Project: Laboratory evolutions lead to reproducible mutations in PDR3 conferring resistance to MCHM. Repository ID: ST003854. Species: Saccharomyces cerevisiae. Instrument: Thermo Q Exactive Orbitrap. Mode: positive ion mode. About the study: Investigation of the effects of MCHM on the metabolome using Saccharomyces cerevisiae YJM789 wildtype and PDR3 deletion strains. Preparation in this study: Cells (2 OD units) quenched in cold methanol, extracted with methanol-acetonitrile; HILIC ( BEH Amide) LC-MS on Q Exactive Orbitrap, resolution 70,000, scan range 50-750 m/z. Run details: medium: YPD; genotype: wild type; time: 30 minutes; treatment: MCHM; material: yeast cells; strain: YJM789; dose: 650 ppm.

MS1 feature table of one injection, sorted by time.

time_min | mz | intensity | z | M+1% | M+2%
2.68 | 471.293 | 3.0e5 | - | - | -
2.68 | 235.142 | 2.6e5 | - | - | -
2.68 | 485.308 | 2.3e5 | - | - | -
2.68 | 207.111 | 2.0e5 | - | - | -
2.70 | 222.614 | 1.6e6 | - | - | -
2.70 | 237.619 | 1.1e6 | - | - | -
2.70 | 279.666 | 1.1e6 | - | - | -
2.70 | 146.081 | 1.1e6 | - | - | -
2.70 | 584.341 | 1.0e6 | - | - | -
2.70 | 324.172 | 1.0e6 | - | - | -
2.70 | 347.229 | 9.7e5 | - | - | -
2.70 | 644.337 | 8.9e5 | - | - | -
2.70 | 192.598 | 8.8e5 | - | - | -
2.70 | 655.378 | 8.8e5 | - | - | -
2.70 | 414.235 | 7.1e5 | - | - | -
2.70 | 356.685 | 5.1e5 | - | - | -
2.70 | 374.240 | 4.4e5 | - | - | -
2.70 | 218.081 | 3.7e5 | - | - | -
2.70 | 194.619 | 3.4e5 | - | - | -
2.70 | 406.225 | 3.3e5 | - | - | -
2.70 | 228.117 | 3.1e5 | - | - | -
2.70 | 335.188 | 2.8e5 | - | - | -
2.70 | 208.635 | 2.6e5 | - | - | -
2.70 | 384.188 | 2.5e5 | - | - | -
2.70 | 251.156 | 2.4e5 | - | - | -
2.70 | 261.037 | 2.3e5 | - | - | -
2.70 | 100.076 | 2.1e5 | - | - | -
2.70 | 402.246 | 1.9e5 | - | - | -
2.71 | 554.305 | 1.4e6 | - | - | -
2.71 | 432.246 | 1.3e6 | - | - | -
2.71 | 601.789 | 1.2e6 | 2 | 57 | -
2.71 | 232.603 | 6.8e5 | - | - | -
2.71 | 625.342 | 5.2e5 | - | - | -
2.71 | 114.563 | 5.0e5 | - | - | -
2.71 | 134.574 | 4.5e5 | - | - | -
2.71 | 338.176 | 4.3e5 | - | - | -
2.71 | 238.148 | 3.9e5 | - | - | -
2.71 | 107.554 | 3.6e5 | - | - | -
2.71 | 198.088 | 3.1e5 | - | - | -
2.71 | 230.630 | 2.9e5 | - | - | -
2.71 | 112.051 | 2.8e5 | - | - | -
2.71 | 388.255 | 2.0e5 | - | - | -
2.73 | 489.115 | 2.1e6 | 1 | 16 | -
2.73 | 313.175 | 2.0e6 | 2 | 32 | -
2.73 | 342.177 | 1.3e6 | - | - | -
2.73 | 324.154 | 1.1e6 | - | - | -
2.73 | 419.213 | 8.9e5 | - | - | -
2.73 | 308.669 | 8.9e5 | - | - | -
2.73 | 170.022 | 8.6e5 | - | - | -
2.73 | 350.685 | 7.3e5 | - | - | -
2.73 | 194.632 | 6.8e5 | - | - | -
2.73 | 188.176 | 6.5e5 | - | - | -
2.73 | 398.720 | 5.9e5 | - | - | -
2.73 | 313.630 | 5.3e5 | - | - | -
2.73 | 201.627 | 4.6e5 | - | - | -
2.73 | 245.648 | 4.3e5 | - | - | -
2.73 | 143.118 | 3.8e5 | - | - | -
2.73 | 187.108 | 1.9e5 | - | - | -
2.73 | 204.087 | 1.6e5 | - | - | -
2.74 | 187.624 | 2.1e6 | 2 | 22 | -
2.74 | 333.214 | 2.1e6 | - | - | -
2.74 | 446.736 | 2.1e6 | 2 | 45 | -
2.74 | 243.109 | 1.9e6 | - | - | -
2.74 | 263.653 | 1.8e6 | 2 | 21 | -
2.74 | 597.336 | 1.3e6 | - | - | -
2.74 | 202.629 | 9.5e5 | - | - | -
2.74 | 322.181 | 8.2e5 | - | - | -
2.74 | 238.640 | 7.9e5 | - | - | -
2.74 | 223.142 | 7.5e5 | - | - | -
2.74 | 216.135 | 6.6e5 | - | - | -
2.74 | 526.299 | 5.5e5 | - | - | -
2.74 | 690.344 | 5.5e5 | - | - | -
2.74 | 158.105 | 5.4e5 | - | - | -
2.74 | 196.095 | 4.5e5 | - | - | -
2.74 | 260.142 | 3.5e5 | - | - | -
2.74 | 265.140 | 3.2e5 | - | - | -
2.74 | 185.614 | 3.1e5 | - | - | -
2.74 | 195.111 | 3.1e5 | - | - | -
2.74 | 259.141 | 3.0e5 | - | - | -
2.75 | 145.577 | 2.1e6 | - | - | -
2.75 | 290.146 | 2.0e6 | - | - | -
2.75 | 284.136 | 2.0e6 | - | - | -
2.75 | 107.555 | 1.7e6 | - | - | -
2.75 | 308.177 | 1.6e6 | 2 | 38 | -
2.75 | 400.231 | 1.3e6 | - | - | -
2.75 | 229.130 | 1.0e6 | - | - | -
2.75 | 129.066 | 8.2e5 | - | - | -
2.75 | 193.624 | 7.5e5 | - | - | -
2.75 | 128.068 | 7.4e5 | - | - | -
2.75 | 288.653 | 6.7e5 | - | - | -
2.75 | 236.150 | 6.5e5 | - | - | -
2.75 | 245.137 | 5.4e5 | - | - | -
2.75 | 198.106 | 4.5e5 | - | - | -
2.75 | 440.238 | 3.9e5 | - | - | -
2.75 | 231.140 | 3.7e5 | - | - | -
2.75 | 224.642 | 3.4e5 | - | - | -
2.75 | 202.624 | 3.4e5 | - | - | -
2.75 | 259.153 | 3.3e5 | - | - | -
2.75 | 284.548 | 2.8e5 | - | - | -
2.75 | 95.061 | 1.5e5 | - | - | -
2.77 | 195.621 | 1.8e6 | - | - | -
2.77 | 301.187 | 1.7e6 | - | - | -
2.77 | 221.624 | 1.2e6 | - | - | -
2.77 | 193.611 | 1.2e6 | - | - | -
2.77 | 131.574 | 1.0e6 | - | - | -
2.77 | 123.582 | 8.7e5 | - | - | -
2.77 | 270.120 | 8.6e5 | - | - | -
2.77 | 272.658 | 7.8e5 | - | - | -
2.77 | 400.219 | 7.2e5 | - | - | -
2.77 | 257.143 | 6.8e5 | - | - | -
2.77 | 672.826 | 5.2e5 | - | - | -
2.77 | 336.190 | 5.1e5 | - | - | -
2.77 | 229.143 | 5.0e5 | - | - | -
2.77 | 631.319 | 4.4e5 | - | - | -
2.77 | 267.150 | 4.2e5 | - | - | -
2.77 | 273.648 | 2.9e5 | - | - | -
2.78 | 414.222 | 8.2e5 | - | - | -
2.78 | 215.127 | 7.5e5 | - | - | -
2.78 | 252.145 | 6.3e5 | - | - | -
2.78 | 287.664 | 4.3e5 | - | - | -
2.78 | 300.671 | 4.2e5 | - | - | -
2.78 | 599.300 | 1.9e5 | - | - | -
2.79 | 532.778 | 2.1e6 | 2 | 52 | -
2.79 | 432.220 | 2.1e6 | - | - | -
2.79 | 456.233 | 1.8e6 | 2 | 44 | -
2.79 | 130.092 | 1.5e6 | - | - | -
2.79 | 231.632 | 1.1e6 | - | - | -
2.79 | 570.300 | 9.2e5 | - | - | -
2.79 | 122.058 | 8.6e5 | - | - | -
2.79 | 136.062 | 8.4e5 | - | - | -
2.79 | 664.117 | 6.3e5 | - | - | -
2.79 | 207.627 | 5.7e5 | - | - | -
2.79 | 682.365 | 5.6e5 | - | - | -
2.79 | 201.074 | 5.1e5 | - | - | -
2.79 | 164.093 | 3.8e5 | - | - | -
2.79 | 228.596 | 3.5e5 | - | - | -
2.79 | 179.608 | 3.2e5 | - | - | -
2.79 | 536.737 | 2.9e5 | - | - | -
2.79 | 291.149 | 2.2e5 | - | - | -
2.81 | 143.579 | 2.2e6 | - | - | -
2.81 | 332.562 | 1.9e6 | 2 | 27 | -
2.81 | 262.140 | 1.5e6 | - | - | -
2.81 | 159.095 | 1.4e6 | 2 | 16 | -
2.81 | 117.076 | 1.4e6 | - | - | -
2.81 | 129.576 | 1.4e6 | - | - | -
2.81 | 528.770 | 1.3e6 | 2 | 61 | -
2.81 | 173.608 | 1.1e6 | - | - | -
2.81 | 129.582 | 9.9e5 | - | - | -
2.81 | 146.081 | 9.3e5 | - | - | -
2.81 | 180.616 | 9.1e5 | - | - | -
2.81 | 150.090 | 8.9e5 | - | - | -
2.81 | 309.166 | 8.3e5 | - | - | -
2.81 | 428.200 | 8.3e5 | - | - | -
2.81 | 544.273 | 8.0e5 | - | - | -
2.81 | 157.109 | 7.4e5 | - | - | -
2.81 | 355.695 | 7.1e5 | - | - | -
2.81 | 437.207 | 6.6e5 | - | - | -
2.81 | 564.283 | 6.2e5 | - | - | -
2.81 | 407.209 | 5.5e5 | - | - | -
2.81 | 237.632 | 5.2e5 | - | - | -
2.81 | 403.698 | 5.0e5 | - | - | -
2.81 | 358.683 | 4.2e5 | - | - | -
2.81 | 194.614 | 3.9e5 | - | - | -
2.81 | 448.236 | 3.6e5 | - | - | -
2.81 | 158.603 | 3.5e5 | - | - | -
2.81 | 224.624 | 3.3e5 | - | - | -
2.81 | 171.077 | 2.4e5 | - | - | -
2.81 | 360.224 | 2.2e5 | - | - | -
2.82 | 404.214 | 1.8e6 | - | - | -
2.82 | 275.172 | 1.6e6 | - | - | -
2.82 | 398.209 | 1.6e6 | 2 | 42 | -
2.82 | 70.066 | 1.3e6 | - | - | -
2.82 | 480.226 | 1.2e6 | 2 | 45 | -
2.82 | 93.572 | 9.9e5 | - | - | -
2.82 | 233.138 | 9.3e5 | - | - | -
2.82 | 114.085 | 8.4e5 | - | - | -
2.82 | 336.669 | 7.6e5 | 2 | 36 | -
2.82 | 411.217 | 7.5e5 | 2 | 58 | -
2.82 | 112.087 | 7.5e5 | - | - | -
2.82 | 174.100 | 5.5e5 | - | - | -
2.82 | 505.749 | 3.3e5 | - | - | -
2.82 | 307.169 | 2.8e5 | - | - | -
2.82 | 160.103 | 2.8e5 | - | - | -
2.82 | 258.145 | 2.4e5 | - | - | -
2.83 | 394.693 | 1.5e6 | 2 | 35 | -
2.83 | 143.106 | 1.2e6 | - | - | -
2.83 | 416.225 | 1.2e6 | - | - | -
2.83 | 145.097 | 1.2e6 | - | - | -
2.83 | 172.090 | 1.1e6 | 1 | 21 | -
2.83 | 115.579 | 1.1e6 | - | - | -
2.83 | 266.130 | 7.5e5 | - | - | -
2.83 | 103.073 | 7.0e5 | - | - | -
2.83 | 457.733 | 6.8e5 | - | - | -
2.83 | 224.132 | 6.4e5 | - | - | -
2.83 | 398.166 | 6.2e5 | - | - | -
2.83 | 201.609 | 5.9e5 | - | - | -
2.83 | 563.773 | 5.2e5 | - | - | -
2.83 | 125.086 | 4.9e5 | - | - | -
2.83 | 180.603 | 4.6e5 | - | - | -
2.83 | 635.806 | 4.4e5 | - | - | -
